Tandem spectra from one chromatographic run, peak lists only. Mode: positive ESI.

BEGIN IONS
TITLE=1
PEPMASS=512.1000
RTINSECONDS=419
450.0769 59
466.1081 96
467.1617 88
468.2027 96
475.9539 175
477.1756 55
480.2717 44
493.1115 283
494.1194 999
495.1106 144
502.9640 72
END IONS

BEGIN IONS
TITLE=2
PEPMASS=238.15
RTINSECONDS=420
178.0538 125
179.0204 45
192.0797 161
194.1830 95
202.2204 43
210.1181 75
220.0863 999
221.0795 139
229.0419 46
END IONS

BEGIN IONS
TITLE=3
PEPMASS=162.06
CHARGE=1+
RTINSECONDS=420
118.9582 444
119.8710 999
137.9638 50
145.0759 56
END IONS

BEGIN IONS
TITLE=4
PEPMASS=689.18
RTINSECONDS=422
305.0759 49
578.2236 45
605.6219 69
607.1364 57
627.2123 79
640.9119 51
643.2712 42
644.2041 136
645.4010 103
647.7059 44
653.1683 71
654.1498 59
670.1312 540
671.0354 999
672.1914 165
679.7933 70
END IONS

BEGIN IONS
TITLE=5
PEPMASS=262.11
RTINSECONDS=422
216.0517 76
218.0960 71
220.0584 56
227.0074 116
230.0568 40
244.0396 999
244.9608 228
END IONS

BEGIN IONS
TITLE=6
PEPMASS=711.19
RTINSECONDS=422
436.9203 60
523.2045 58
528.1273 80
595.8500 67
639.9965 59
648.3619 69
649.1743 136
656.9861 69
665.0352 124
666.1768 94
667.2274 229
674.2586 71
675.1550 318
679.3593 101
692.3259 380
693.1555 999
694.1410 111
701.8175 63
END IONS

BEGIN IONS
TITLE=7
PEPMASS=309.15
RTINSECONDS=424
236.1199 48
247.1670 69
248.2401 70
249.0729 40
250.1476 76
262.2219 69
263.1268 132
264.1765 74
265.1741 110
273.1883 96
277.0853 54
290.2472 269
291.1411 999
292.1103 185
300.0026 42
END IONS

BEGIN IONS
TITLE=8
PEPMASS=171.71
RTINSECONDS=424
71.9008 127
88.8979 999
130.1523 100
144.1196 50
152.9886 309
153.9872 141
END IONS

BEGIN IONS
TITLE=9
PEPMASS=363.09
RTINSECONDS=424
300.2263 60
301.1406 70
302.2020 98
303.1924 74
304.0846 79
316.1447 104
317.1417 88
318.1514 166
319.2451 159
320.2784 47
326.2208 81
327.1007 116
331.0226 51
334.1732 59
335.1230 47
344.1933 622
345.1472 999
346.1948 205
END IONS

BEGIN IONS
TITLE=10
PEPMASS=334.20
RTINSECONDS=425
220.0553 52
230.1486 46
247.9839 41
270.1605 52
272.0526 84
274.1707 111
275.0876 51
288.0472 142
289.0942 67
290.0838 211
291.2222 65
298.1232 84
299.0645 58
316.1022 999
317.0197 308
325.1270 43
END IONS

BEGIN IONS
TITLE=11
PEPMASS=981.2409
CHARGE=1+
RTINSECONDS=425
331.3315 128
334.1645 133
349.4085 131
446.1118 137
572.2634 162
638.9190 136
747.1682 167
750.7853 614
770.0870 130
777.6067 299
883.0077 195
888.8433 158
901.3019 246
919.5508 169
920.1472 336
933.5275 139
962.6788 999
963.3167 782
END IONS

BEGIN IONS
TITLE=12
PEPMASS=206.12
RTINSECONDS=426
122.0292 45
146.0492 197
160.0974 104
162.1944 97
163.0389 53
163.9988 89
169.9513 45
177.1202 62
178.0708 159
188.0433 999
189.1956 125
191.1362 174
197.0516 104
END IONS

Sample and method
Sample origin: Spheciospongia vesparium
Mass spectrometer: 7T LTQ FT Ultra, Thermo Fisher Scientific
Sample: method: reverse phase LC, positive ESI, FT-ICR; material: seawater dissolved organic matter extract; treatment: inhalant reef water; setting: near-shore hard bottom reef
Study: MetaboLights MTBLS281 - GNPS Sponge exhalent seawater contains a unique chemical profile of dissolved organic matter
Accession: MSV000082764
